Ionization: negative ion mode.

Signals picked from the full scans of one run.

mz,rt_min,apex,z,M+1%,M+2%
174.005,10.81,2.1e5,-,-,-
194.947,10.81,2.1e5,-,-,-
334.060,10.81,1.9e5,-,-,-
176.936,10.81,1.6e5,-,-,-
201.005,10.81,1.5e5,-,-,-
222.062,10.81,1.2e5,-,-,-
198.986,10.81,1.1e5,-,-,-
314.906,10.81,1.1e5,-,-,-
405.049,10.81,1.0e5,-,-,-
162.049,10.81,8.7e4,-,-,-
157.087,10.81,6.2e4,-,-,-
553.085,10.81,5.8e4,-,-,-
463.054,10.81,4.7e4,-,-,-
171.067,10.81,4.4e4,-,-,-
333.028,10.83,5.8e5,1,16,-
332.032,10.83,1.3e5,-,-,-
509.060,10.83,5.0e4,-,-,-
316.037,10.84,5.8e5,-,-,-
321.028,10.84,5.4e5,1,10,-
71.014,10.84,5.2e5,-,-,-
362.006,10.84,3.9e5,-,-,-
274.026,10.84,2.5e5,1,11,34
365.018,10.84,2.1e5,1,14,-
392.029,10.84,1.8e5,-,-,-
396.032,10.84,1.8e5,1,29,-
348.039,10.84,1.7e5,-,-,-
133.019,10.84,1.6e5,-,-,-
132.973,10.84,1.5e5,-,-,-
320.031,10.84,1.5e5,-,-,-
394.044,10.84,1.3e5,-,-,-
305.033,10.84,1.2e5,-,-,-
247.027,10.84,1.1e5,-,-,-
107.024,10.84,8.5e4,-,-,-
355.016,10.84,8.1e4,-,-,-
139.004,10.84,8.1e4,-,-,-
308.993,10.84,7.7e4,-,-,-
254.914,10.84,7.7e4,-,-,-
296.964,10.84,7.1e4,-,-,-
350.054,10.84,6.9e4,-,-,-
276.041,10.84,6.8e4,-,-,-
352.983,10.84,6.0e4,-,-,-
224.979,10.84,6.0e4,-,-,-
159.011,10.84,5.9e4,-,-,-
476.048,10.84,5.8e4,-,-,-
270.986,10.84,4.3e4,-,-,-
347.027,10.84,4.2e4,-,-,-
345.024,10.86,8.4e4,-,-,-
376.033,10.86,4.7e4,-,-,-
112.988,10.86,4.3e5,-,-,-
277.038,10.86,2.2e5,1,16,-
347.003,10.86,1.6e5,-,-,-
374.018,10.86,1.4e5,1,24,-
236.988,10.86,1.2e5,-,-,-
359.007,10.86,7.4e4,-,-,-
158.010,10.86,6.3e4,-,-,-
132.031,10.86,5.5e4,-,-,-
137.028,10.86,5.3e4,-,-,-
126.020,10.86,5.2e4,-,-,-
447.059,10.86,5.2e4,-,-,-
127.040,10.86,5.1e4,-,-,-
186.013,10.86,5.0e4,-,-,-
354.040,10.86,4.4e4,-,-,-
132.974,10.89,1.6e5,-,-,-
229.036,10.89,1.3e5,-,-,-
369.032,10.89,1.2e5,-,-,-
307.031,10.89,7.4e4,-,-,-
154.015,10.89,6.6e4,-,-,-
331.031,10.89,6.4e4,-,-,-
152.036,10.89,6.2e4,-,-,-
350.074,10.89,6.1e4,-,-,-
188.020,10.89,6.0e4,-,-,-
507.080,10.89,4.4e4,-,-,-
445.054,10.91,3.0e5,1,12,-
86.025,10.91,1.4e5,-,-,-
465.089,10.91,1.3e5,1,28,-
303.036,10.91,9.0e4,-,-,-
81.046,10.91,8.3e4,-,-,-
133.022,10.91,8.2e4,-,-,-
153.020,10.91,7.3e4,-,-,-
507.044,10.91,7.3e4,-,-,-
82.030,10.91,7.3e4,-,-,-
315.017,10.91,7.2e4,-,-,-
118.023,10.91,6.7e4,-,-,-
580.062,10.91,5.3e4,-,-,-
319.032,10.91,5.1e4,-,-,-
460.053,10.91,4.3e4,-,-,-
97.030,10.91,4.1e4,-,-,-
133.005,10.91,4.1e4,-,-,-
356.064,10.91,4.0e4,-,-,-
387.011,10.91,4.0e4,-,-,-
318.047,10.93,2.4e5,-,-,-
321.047,10.94,3.4e5,1,13,-
422.039,10.94,1.2e5,-,-,-
170.994,10.94,9.7e4,-,-,-
404.029,10.94,8.6e4,-,-,-
723.916,10.94,7.7e4,-,-,-
708.025,10.94,6.5e4,-,-,-
128.997,10.94,5.9e4,-,-,-
505.064,10.94,5.8e4,-,-,-
157.015,10.94,5.5e4,-,-,-
146.025,10.94,4.3e4,-,-,-
156.030,10.94,4.3e4,-,-,-
348.027,10.96,4.0e5,-,-,-
625.950,10.96,7.5e4,-,-,-
424.042,10.96,2.3e5,-,-,-
392.037,10.96,2.0e5,-,-,-
146.994,10.96,6.3e4,-,-,-
406.032,10.98,1.9e5,-,-,-
389.018,10.98,9.9e4,-,-,-
426.983,10.98,9.0e4,1,24,-
603.967,10.98,7.4e4,-,-,-
326.974,10.98,6.3e4,-,-,-
137.034,10.99,4.6e5,-,-,-
537.054,10.99,1.4e5,1,15,-
625.937,10.99,1.2e5,1,35,21
424.055,10.99,9.8e4,-,-,-
539.070,10.99,9.7e4,-,-,-
610.074,10.99,6.7e4,-,-,-
90.028,10.99,5.1e4,-,-,-
385.028,10.99,4.9e4,-,-,-
536.058,10.99,4.3e4,-,-,-
390.956,10.99,4.0e4,-,-,-
516.975,11.01,1.8e5,-,-,-
528.459,11.01,4.0e4,-,-,-
135.023,11.02,5.9e5,-,-,-
529.956,11.02,5.4e5,-,-,-
78.959,11.02,3.9e5,-,-,-
134.047,11.02,2.1e5,-,-,-
188.982,11.02,1.2e5,-,-,-
588.982,11.02,7.9e4,-,-,-
563.937,11.02,5.8e4,-,-,-
145.051,11.02,4.9e4,-,-,-
382.994,11.02,4.4e4,-,-,-
288.976,11.02,4.1e4,-,-,-
549.939,11.02,4.0e4,-,-,-
135.022,11.04,2.1e5,-,-,-
421.044,11.04,1.1e5,-,-,-
558.913,11.04,7.7e4,-,-,-
281.249,11.04,6.2e4,-,-,-
260.861,11.04,5.1e4,-,-,-
583.966,11.04,4.7e4,-,-,-
547.967,11.04,4.1e4,-,-,-
328.938,11.04,4.1e4,-,-,-
423.255,11.06,3.2e5,1,15,-
545.969,11.06,2.2e5,-,-,-
497.056,11.06,1.9e5,1,51,-
158.925,11.06,1.7e5,-,-,-
427.026,11.06,1.7e5,1,37,-
517.475,11.06,1.3e5,2,44,-
206.934,11.06,1.0e5,-,-,-
570.966,11.06,9.5e4,-,-,-
530.959,11.06,8.8e4,-,-,-
589.981,11.06,5.8e4,-,-,-
440.999,11.06,4.9e4,-,-,-
587.981,11.08,2.0e5,-,-,-
368.486,11.08,5.1e4,-,-,-
307.048,11.09,5.6e5,-,-,-
87.009,11.09,5.5e5,-,-,-
264.474,11.09,4.5e5,-,-,-
207.023,11.09,2.9e5,-,-,-
72.993,11.09,2.7e5,-,-,-
105.758,11.09,2.5e5,-,-,-
352.042,11.09,1.4e5,-,-,-
307.028,11.09,9.7e4,-,-,-
509.947,11.09,9.6e4,-,-,-
218.024,11.09,9.5e4,-,-,-
81.779,11.09,8.3e4,-,-,-
422.258,11.09,7.9e4,-,-,-
281.464,11.09,7.5e4,-,-,-
535.038,11.09,6.4e4,-,-,-
615.018,11.09,6.1e4,-,-,-
561.910,11.09,5.4e4,-,-,-
279.053,11.11,5.7e5,-,-,-
207.024,11.11,4.8e5,-,-,-
134.047,11.11,4.4e5,-,-,-
367.487,11.11,4.3e5,2,36,-
422.790,11.11,3.7e5,-,-,-
103.004,11.11,3.0e5,-,-,-
423.263,11.11,1.9e5,-,-,-
278.057,11.11,1.8e5,-,-,-
91.022,11.11,1.7e5,-,-,-
143.108,11.11,1.6e5,-,-,-
392.904,11.11,1.5e5,-,-,-
261.026,11.11,1.0e5,-,-,-
508.997,11.11,6.5e4,-,-,-
536.959,11.13,2.0e5,-,-,-
423.996,11.13,9.2e4,-,-,-
308.051,11.13,5.9e4,-,-,-
72.993,11.14,3.2e5,-,-,-
135.013,11.14,2.4e5,-,-,-
207.002,11.14,2.4e5,-,-,-
138.038,11.14,2.0e5,-,-,-
228.984,11.14,1.8e5,-,-,-
237.125,11.14,8.2e4,-,-,-
233.155,11.14,7.0e4,-,-,-
422.977,11.16,1.1e5,-,-,-
71.014,11.16,4.6e5,-,-,-
74.001,11.16,2.7e5,-,-,-
437.006,11.16,1.4e5,-,-,-
101.004,11.16,1.2e5,-,-,-
